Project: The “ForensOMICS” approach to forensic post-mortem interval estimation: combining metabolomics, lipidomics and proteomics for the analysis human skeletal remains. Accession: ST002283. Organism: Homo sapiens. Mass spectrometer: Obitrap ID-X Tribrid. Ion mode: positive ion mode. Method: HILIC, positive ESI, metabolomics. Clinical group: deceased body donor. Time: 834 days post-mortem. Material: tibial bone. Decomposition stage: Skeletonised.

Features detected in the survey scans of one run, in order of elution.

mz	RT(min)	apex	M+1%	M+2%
992.743	8.32	9.0e4	30	-
695.346	8.32	8.6e4	-	-
643.405	8.32	8.5e4	90	-
563.067	8.32	8.4e4	104	-
777.542	8.32	8.2e4	40	-
948.718	8.32	8.0e4	53	-
523.000	8.32	7.6e4	69	-
329.145	8.32	7.6e4	-	-
836.085	8.32	7.2e4	-	-
540.325	8.32	7.1e4	-	-
567.026	8.32	7.1e4	81	-
512.246	8.32	7.0e4	-	-
598.293	8.32	6.7e4	-	-
661.365	8.32	6.6e4	-	-
797.495	8.32	6.3e4	86	-
216.134	8.33	2.0e5	-	-
141.077	8.33	1.2e5	-	-
238.115	8.33	7.3e4	-	-
242.160	8.33	2.0e5	-	-
166.083	8.34	1.7e5	-	-
426.198	8.34	1.0e5	30	-
406.219	8.35	1.4e5	-	-
287.196	8.36	1.5e5	-	-
571.344	8.37	3.6e5	25	-
126.055	8.37	3.4e5	-	-
202.154	8.37	2.8e5	-	-
254.160	8.37	2.3e5	-	-
770.046	8.37	2.1e5	-	-
301.186	8.37	1.5e5	-	-
342.213	8.37	1.5e5	-	-
140.995	8.37	1.3e5	-	-
792.562	8.37	1.1e5	-	-
186.221	8.37	1.0e5	-	-
139.122	8.37	9.9e4	-	-
368.229	8.37	9.6e4	-	-
145.098	8.38	1.1e5	-	-
144.590	8.38	8.5e4	-	-
535.250	8.38	8.3e4	-	-
143.615	8.38	7.7e4	-	-
214.129	8.38	6.8e4	-	-
457.288	8.38	6.7e4	-	-
132.101	8.40	2.9e5	-	-
216.145	8.40	2.0e5	-	-
427.266	8.40	8.2e4	-	-
261.180	8.41	2.0e5	-	-
141.958	8.41	6.9e4	-	-
463.191	8.43	2.9e5	-	-
549.916	8.43	1.5e5	-	-
689.993	8.43	1.4e5	42	-
726.523	8.43	1.4e5	-	-
156.042	8.43	1.4e5	-	-
792.061	8.43	1.3e5	-	-
748.535	8.43	1.3e5	-	-
372.259	8.43	1.2e5	-	-
293.158	8.43	1.1e5	-	-
527.903	8.43	1.0e5	-	-
709.445	8.43	9.8e4	-	-
486.266	8.43	9.6e4	-	-
497.235	8.43	9.6e4	-	-
577.742	8.43	9.4e4	87	-
377.185	8.43	9.2e4	-	-
668.336	8.43	9.0e4	-	-
538.010	8.43	8.5e4	-	-
775.484	8.43	8.0e4	-	-
552.350	8.43	7.6e4	-	-
572.431	8.43	7.6e4	-	-
799.555	8.43	7.3e4	-	-
505.890	8.43	6.8e4	-	-
920.685	8.43	6.7e4	-	-
437.235	8.43	6.7e4	-	-
696.368	8.43	6.6e4	-	-
753.972	8.43	6.4e4	-	-
372.223	8.43	6.3e4	-	-
176.139	8.44	2.8e5	-	-
117.724	8.45	1.8e5	-	-
118.449	8.45	1.8e5	-	-
557.412	8.45	1.4e5	79	-
263.008	8.45	6.7e4	-	-
681.995	8.46	3.5e5	-	-
119.083	8.46	3.4e5	-	-
173.459	8.46	3.2e5	-	-
226.154	8.46	3.0e5	-	-
769.545	8.46	2.7e5	38	-
747.532	8.46	2.5e5	-	-
372.235	8.46	1.9e5	-	-
814.072	8.46	1.8e5	-	-
733.517	8.46	1.7e5	-	-
731.456	8.46	1.5e5	-	-
333.224	8.46	1.5e5	-	-
130.086	8.46	1.5e5	-	-
327.201	8.46	1.5e5	-	-
461.250	8.46	1.3e5	-	-
621.392	8.46	1.2e5	-	-
410.237	8.46	1.2e5	-	-
902.125	8.46	1.1e5	-	-
563.402	8.46	1.0e5	-	-
376.195	8.46	1.0e5	-	-
821.569	8.46	1.0e5	-	-
548.392	8.46	1.0e5	-	-
489.313	8.46	1.0e5	-	-
687.432	8.46	1.0e5	78	-
468.221	8.46	1.0e5	-	-
439.265	8.46	9.9e4	-	-
594.444	8.46	9.6e4	-	-
835.584	8.46	9.5e4	100	-
753.470	8.46	9.3e4	-	-
393.210	8.46	9.2e4	-	-
498.303	8.46	9.1e4	-	-
330.213	8.46	8.8e4	-	-
640.736	8.46	8.7e4	-	-
460.311	8.46	8.6e4	-	-
857.597	8.46	8.3e4	-	-
777.543	8.46	8.1e4	112	-
481.261	8.46	7.1e4	-	-
453.209	8.46	7.1e4	-	-
439.229	8.46	7.0e4	-	-
860.664	8.46	7.0e4	-	-
712.507	8.46	6.8e4	-	-
497.282	8.46	6.8e4	-	-
567.026	8.46	6.8e4	-	-
442.277	8.46	6.7e4	-	-
533.340	8.46	6.6e4	-	-
556.344	8.47	7.1e4	-	-
349.184	8.49	1.1e5	-	-
398.239	8.49	8.2e4	-	-
428.213	8.49	6.4e4	-	-
337.186	8.52	2.4e5	22	-
512.246	8.52	1.6e5	32	-
384.235	8.52	1.5e5	-	-
370.172	8.52	1.4e5	-	-
596.303	8.52	1.3e5	-	-
174.123	8.52	1.1e5	-	-
427.266	8.52	1.1e5	-	-
196.105	8.52	9.7e4	-	-
569.339	8.52	8.6e4	-	-
471.292	8.52	8.4e4	43	-
242.149	8.52	8.0e4	-	-
557.340	8.52	8.0e4	-	-
327.165	8.52	7.3e4	-	-
386.215	8.52	6.7e4	-	-
449.248	8.52	6.6e4	-	-
563.067	8.52	6.6e4	-	-
511.250	8.52	6.4e4	-	-
129.102	8.52	6.3e4	-	-
222.121	8.53	9.0e4	-	-
400.255	8.55	6.5e4	-	-
538.261	8.56	3.0e5	22	-
609.298	8.56	2.5e5	30	-
412.255	8.56	2.5e5	-	-
413.250	8.56	2.1e5	-	-
244.165	8.56	2.0e5	16	-
631.280	8.56	1.7e5	29	-
454.265	8.56	1.3e5	-	-
434.237	8.56	1.1e5	-	-
726.522	8.56	9.1e4	-	-
512.318	8.56	9.0e4	-	-
583.319	8.56	8.9e4	-	-
592.753	8.56	8.6e4	-	-
415.255	8.56	8.4e4	-	-
819.509	8.56	7.9e4	-	-
416.285	8.56	7.9e4	-	-
305.157	8.56	7.2e4	-	-
391.197	8.56	7.1e4	-	-
643.907	8.56	6.9e4	-	-
821.569	8.56	6.9e4	-	-
775.985	8.56	6.7e4	-	-
508.324	8.56	6.4e4	-	-
560.243	8.57	1.3e5	-	-
313.197	8.58	1.6e5	-	-
132.076	8.58	8.0e4	-	-
423.234	8.58	6.7e4	-	-
455.271	8.58	6.4e4	-	-
285.191	8.60	1.5e5	-	-
315.202	8.60	1.3e5	-	-
583.282	8.60	9.2e4	-	-
313.186	8.61	1.6e5	14	-
215.138	8.61	8.5e4	-	-
420.224	8.61	7.9e4	-	-
428.250	8.61	7.8e4	-	-
441.209	8.61	6.8e4	-	-
139.987	8.64	1.4e5	-	-
287.182	8.64	1.1e5	-	-
306.892	8.64	1.1e5	-	-
143.959	8.64	8.5e4	-	-
386.239	8.64	8.1e4	-	-
186.980	8.64	7.9e4	-	-
301.186	8.64	7.0e4	-	-
303.883	8.64	6.7e4	-	-
130.159	8.65	3.6e5	11	-
342.213	8.65	3.4e5	15	-
145.097	8.65	2.3e5	-	-
271.176	8.65	1.8e5	-	-
189.123	8.65	1.5e5	-	-
364.195	8.65	1.4e5	29	-
537.266	8.65	1.4e5	-	-
173.459	8.65	1.3e5	-	-
535.399	8.65	1.2e5	-	-
510.303	8.65	8.3e4	-	-
274.139	8.65	7.5e4	-	-
344.156	8.65	6.8e4	-	-
532.285	8.65	6.6e4	-	-
341.218	8.65	6.6e4	-	-
329.229	8.66	1.3e5	-	-
293.158	8.66	1.3e5	-	-
245.160	8.66	1.1e5	-	-
267.142	8.66	1.1e5	-	-
682.397	8.66	9.2e4	-	-
481.287	8.66	8.5e4	-	-
778.044	8.66	8.1e4	-	-
525.302	8.66	7.8e4	-	-
584.339	8.66	6.7e4	33	-
709.946	8.66	6.7e4	-	-
563.067	8.66	6.3e4	-	-
277.127	8.67	7.5e4	-	-
255.145	8.68	6.9e4	-	-
117.102	8.69	2.2e5	-	-
100.075	8.69	1.4e5	-	-
159.112	8.69	1.1e5	-	-
385.172	8.69	7.3e4	-	-
125.986	8.72	1.1e5	-	-
113.107	8.72	1.1e5	-	-
115.086	8.72	1.1e5	-	-
216.134	8.72	1.0e5	-	-
172.108	8.72	6.9e4	-	-
241.154	8.73	3.0e5	-	-
328.197	8.73	2.1e5	12	-
320.171	8.73	1.5e5	15	-
350.179	8.74	2.0e5	11	-
188.139	8.74	1.6e5	-	-
257.135	8.74	1.5e5	-	-
228.145	8.74	1.3e5	-	-
383.229	8.74	1.0e5	-	-
538.261	8.74	1.0e5	36	-
779.450	8.74	9.7e4	31	-
469.276	8.74	8.0e4	-	-
414.234	8.74	6.6e4	-	-
356.229	8.77	1.6e5	14	-
384.235	8.77	1.5e5	16	-
447.232	8.78	2.3e5	24	-
425.250	8.78	2.1e5	20	-
526.308	8.78	1.0e5	26	-
442.277	8.78	9.9e4	-	-
422.164	8.78	8.8e4	-	-
138.055	8.78	7.9e4	-	-
257.160	8.79	3.1e5	14	-
400.182	8.79	1.1e5	43	-
313.197	8.80	2.0e5	13	-
175.118	8.80	1.6e5	-	-
242.160	8.80	1.0e5	-	-
285.191	8.81	6.9e4	-	-
259.176	8.82	1.2e5	22	-
316.197	8.82	1.0e5	-	-
338.179	8.82	8.7e4	-	-
399.235	8.82	8.4e4	-	-
313.186	8.82	7.8e4	-	-
173.461	8.82	7.8e4	-	-
276.100	8.85	1.0e5	-	-
358.219	8.86	1.4e5	-	-
384.224	8.86	6.7e4	-	-
272.160	8.87	3.0e5	10	-
157.097	8.87	1.9e5	-	-
223.107	8.87	9.2e4	-	-
429.256	8.87	9.0e4	-	-
240.134	8.87	7.0e4	-	-
279.142	8.88	3.4e5	16	-
281.904	8.90	2.2e5	-	-
117.138	8.90	2.1e5	-	-
216.922	8.90	1.7e5	-	-
417.879	8.90	1.5e5	-	-
288.921	8.90	1.2e5	-	-
267.142	8.90	1.1e5	-	-
420.884	8.91	9.9e4	-	-
556.391	8.91	9.1e4	-	-
692.832	8.91	8.7e4	-	-
624.846	8.91	6.6e4	-	-
556.858	8.91	6.5e4	-	-
488.871	8.91	6.4e4	-	-
608.875	8.92	8.9e4	-	-
757.814	8.92	7.8e4	-	-
689.827	8.92	7.6e4	-	-
173.458	8.92	7.4e4	-	-
760.820	8.92	6.6e4	-	-
839.839	8.93	1.8e5	35	-
214.129	8.93	1.7e5	-	-
173.462	8.93	1.5e5	-	-
160.096	8.93	1.3e5	-	-
170.092	8.93	1.2e5	-	-
393.224	8.93	7.8e4	-	-
281.158	8.93	7.1e4	-	-
131.081	8.94	3.3e5	-	-
212.114	8.94	1.0e5	-	-
200.150	8.94	9.3e4	-	-
370.220	8.94	7.0e4	-	-
485.282	8.94	7.0e4	29	-
435.232	8.96	1.7e5	26	49
226.166	8.96	1.7e5	-	-
205.069	8.96	1.2e5	-	-
393.209	8.96	1.1e5	-	-
217.104	8.96	1.0e5	-	-
481.261	8.96	8.7e4	-	-
261.130	8.96	7.3e4	-	-
525.286	8.96	6.4e4	-	-
289.126	8.96	6.4e4	-	-
518.269	8.97	3.5e5	25	-
489.242	8.97	3.0e5	27	-
324.163	8.97	2.4e5	-	-
736.855	8.97	2.4e5	13	-
447.232	8.97	2.3e5	-	-
396.235	8.97	2.3e5	16	-
489.206	8.97	2.3e5	-	-
364.195	8.97	1.8e5	-	-
380.190	8.97	1.7e5	-	-
376.195	8.97	1.6e5	17	-
907.324	8.97	1.6e5	141	-
167.079	8.97	1.4e5	-	-
465.245	8.97	1.3e5	17	-
421.217	8.97	1.3e5	-	-
349.183	8.97	1.3e5	-	-
305.156	8.97	1.3e5	-	-
359.239	8.97	1.2e5	-	-
334.148	8.97	1.1e5	-	-
212.100	8.97	1.0e5	-	-
432.221	8.97	1.0e5	-	-
323.168	8.97	9.8e4	-	-
449.211	8.97	8.6e4	-	-
441.256	8.97	8.4e4	-	-
737.357	8.97	8.3e4	-	-
499.261	8.97	7.7e4	-	-
688.301	8.97	7.7e4	-	-
260.171	8.97	7.4e4	-	-
560.242	8.97	7.1e4	-	-
597.275	8.97	6.9e4	-	-
621.332	8.97	6.8e4	-	-
420.185	8.97	6.8e4	-	-
335.169	8.97	6.7e4	-	-
140.068	8.97	6.7e4	-	-
607.316	8.97	6.7e4	-	-
538.308	8.97	6.6e4	-	-
632.336	8.97	6.5e4	-	-
265.126	8.98	2.4e5	-	-
975.312	8.98	1.9e5	88	-
873.331	8.98	1.7e5	16	-
805.344	8.98	1.4e5	-	-
839.337	8.98	1.4e5	-	-
173.461	8.98	1.3e5	-	-
771.350	8.98	1.0e5	-	-
384.199	8.98	9.4e4	-	-
907.508	8.98	8.4e4	-	-
941.318	8.99	1.9e5	-	-
161.103	8.99	1.7e5	-	-
188.139	8.99	1.4e5	-	-
272.171	8.99	1.0e5	-	-
492.253	8.99	8.8e4	-	-
420.221	8.99	7.3e4	-	-
384.235	9.01	6.6e4	-	-
757.814	9.03	7.4e4	-	-
621.840	9.04	1.3e5	-	-
553.853	9.04	1.2e5	17	-
333.202	9.04	1.1e5	23	-
328.197	9.04	1.0e5	-	-
269.171	9.04	1.0e5	-	-
488.871	9.04	6.4e4	-	-
160.096	9.04	1.8e5	-	-
440.250	9.04	1.4e5	-	-
272.160	9.04	1.3e5	-	-
349.891	9.04	1.3e5	-	-
130.086	9.04	8.3e4	-	-
269.160	9.04	8.1e4	-	-
173.458	9.04	6.7e4	-	-
601.306	9.05	6.8e4	25	-
287.182	9.06	2.2e5	15	-
463.191	9.06	1.2e5	-	-
441.208	9.06	1.0e5	-	-
517.273	9.06	6.4e4	-	-
299.218	9.07	1.6e5	-	-
257.160	9.07	9.3e4	-	-
363.200	9.07	8.7e4	-	-
333.152	9.07	8.5e4	-	-
301.186	9.08	2.8e5	17	-
589.306	9.08	9.2e4	38	-
357.176	9.08	8.1e4	-	-
323.168	9.09	3.1e5	15	-
245.135	9.10	8.0e4	-	-
133.133	9.12	3.6e5	7	-
451.227	9.12	1.8e5	18	-
681.994	9.12	1.6e5	-	-
414.234	9.12	1.6e5	19	-
726.020	9.12	1.5e5	-	-
637.968	9.12	1.5e5	-	-
384.224	9.12	1.3e5	-	-
288.202	9.12	1.1e5	-	-
399.235	9.12	1.0e5	-	-
667.477	9.12	1.0e5	28	-
429.245	9.12	9.5e4	21	-
672.342	9.12	8.3e4	-	-
371.228	9.12	7.4e4	-	-
563.290	9.12	7.3e4	-	-
421.217	9.13	1.7e5	-	-
491.258	9.13	8.4e4	-	-
575.290	9.13	7.6e4	-	-
